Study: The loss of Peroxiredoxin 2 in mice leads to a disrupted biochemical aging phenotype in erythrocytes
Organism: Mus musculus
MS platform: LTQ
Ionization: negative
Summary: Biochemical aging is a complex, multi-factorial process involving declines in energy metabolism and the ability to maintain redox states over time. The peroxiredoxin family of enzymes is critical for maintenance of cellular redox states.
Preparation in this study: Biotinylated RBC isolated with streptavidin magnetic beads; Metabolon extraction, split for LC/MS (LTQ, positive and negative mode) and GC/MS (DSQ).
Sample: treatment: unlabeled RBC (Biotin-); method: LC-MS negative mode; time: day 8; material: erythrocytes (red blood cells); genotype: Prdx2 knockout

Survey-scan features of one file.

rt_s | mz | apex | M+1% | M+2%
342 | 331.3 | 1.7e5 | 28 | -
342 | 528.6 | 3.0e4 | - | -
342 | 475.5 | 2.5e4 | - | -
342 | 406.5 | 2.3e4 | - | -
342 | 372.9 | 1.8e4 | - | -
342 | 859.2 | 2.9e4 | - | -
343 | 738.5 | 2.9e4 | 58 | -
343 | 219.2 | 1.6e5 | 21 | 5
343 | 884.0 | 4.1e4 | - | -
344 | 875.6 | 3.9e4 | - | -
344 | 106.1 | 2.5e4 | - | -
344 | 355.2 | 2.2e4 | 37 | -
344 | 649.7 | 2.1e4 | - | -
344 | 740.5 | 1.9e4 | - | -
344 | 334.5 | 2.9e4 | 29 | -
344 | 617.7 | 2.5e4 | 55 | 24
344 | 478.4 | 2.0e4 | - | -
345 | 786.4 | 3.4e4 | 57 | -
345 | 528.4 | 3.5e4 | 35 | -
345 | 777.1 | 2.0e5 | - | -
345 | 873.0 | 3.1e4 | - | -
345 | 293.2 | 2.8e4 | 21 | -
345 | 452.3 | 2.2e4 | - | -
346 | 112.1 | 2.0e5 | - | -
346 | 593.9 | 4.2e4 | 30 | 19
346 | 834.6 | 3.5e4 | - | -
346 | 580.1 | 2.4e4 | - | -
346 | 776.3 | 3.4e4 | - | -
346 | 245.2 | 3.3e4 | - | -
346 | 773.7 | 2.5e4 | - | -
346 | 774.7 | 2.2e4 | - | -
347 | 763.2 | 9.2e4 | - | -
347 | 443.3 | 2.1e4 | 41 | -
347 | 330.4 | 1.8e4 | - | -
347 | 778.1 | 8.3e4 | 30 | 9
347 | 747.4 | 3.3e4 | - | -
347 | 760.6 | 3.0e4 | - | -
348 | 574.5 | 2.5e4 | 51 | 20
348 | 478.3 | 7.1e4 | 21 | -
348 | 604.1 | 3.4e4 | 23 | -
348 | 617.3 | 2.1e4 | - | -
348 | 775.8 | 1.8e4 | - | -
349 | 710.9 | 1.2e5 | 43 | 10
349 | 618.0 | 5.9e4 | 34 | -
349 | 696.9 | 3.6e4 | 36 | -
349 | 528.4 | 1.8e4 | - | -
349 | 106.9 | 5.6e4 | - | -
349 | 788.5 | 3.9e4 | - | -
350 | 762.6 | 2.4e4 | - | -
350 | 593.9 | 6.7e4 | 33 | -
350 | 580.0 | 3.0e4 | 46 | -
350 | 790.6 | 2.6e4 | - | -
350 | 137.1 | 1.9e4 | - | -
351 | 761.6 | 1.8e4 | - | -
351 | 662.7 | 1.8e4 | - | -
351 | 620.6 | 2.3e4 | - | -
351 | 403.4 | 8.6e4 | - | -
351 | 350.6 | 6.6e4 | 25 | 10
351 | 789.5 | 3.8e4 | - | -
352 | 436.3 | 2.3e4 | 38 | -
352 | 106.4 | 5.3e4 | - | -
353 | 873.6 | 7.9e4 | - | -
353 | 648.7 | 4.6e4 | - | -
354 | 173.0 | 6.3e4 | - | -
354 | 311.3 | 1.1e5 | 25 | 9
354 | 570.0 | 2.8e4 | 30 | -
354 | 556.1 | 2.0e4 | 36 | -
355 | 834.0 | 1.7e5 | - | -
355 | 462.4 | 1.9e4 | 44 | -
356 | 474.0 | 6.8e4 | - | -
356 | 107.0 | 4.1e4 | - | -
356 | 473.4 | 2.1e4 | - | -
356 | 791.6 | 1.8e4 | - | -
357 | 459.6 | 2.6e4 | - | -
357 | 559.5 | 5.4e4 | - | -
357 | 857.5 | 3.4e4 | 61 | -
357 | 805.3 | 1.9e4 | - | -
358 | 820.2 | 6.6e4 | - | -
358 | 124.1 | 5.2e4 | - | -
358 | 367.4 | 2.4e4 | - | -
358 | 282.4 | 2.3e4 | - | -
359 | 856.4 | 4.6e4 | - | -
359 | 596.0 | 3.0e4 | 37 | -
359 | 167.1 | 2.2e4 | - | -
359 | 804.5 | 2.1e4 | - | -
359 | 329.3 | 1.7e4 | - | -
359 | 833.8 | 1.6e5 | - | -
359 | 106.3 | 4.4e4 | - | -
359 | 861.3 | 2.8e4 | - | -
360 | 172.3 | 3.3e4 | - | -
360 | 541.4 | 2.6e4 | - | -
360 | 480.3 | 9.9e4 | 43 | 9
360 | 570.0 | 9.4e4 | 34 | -
360 | 556.0 | 7.6e4 | 36 | -
360 | 835.1 | 6.8e4 | - | -
360 | 339.3 | 3.8e4 | 22 | 18
360 | 821.2 | 2.8e4 | - | -
360 | 499.9 | 2.4e4 | 42 | -
360 | 887.7 | 2.4e4 | - | -
360 | 540.3 | 1.8e4 | - | -
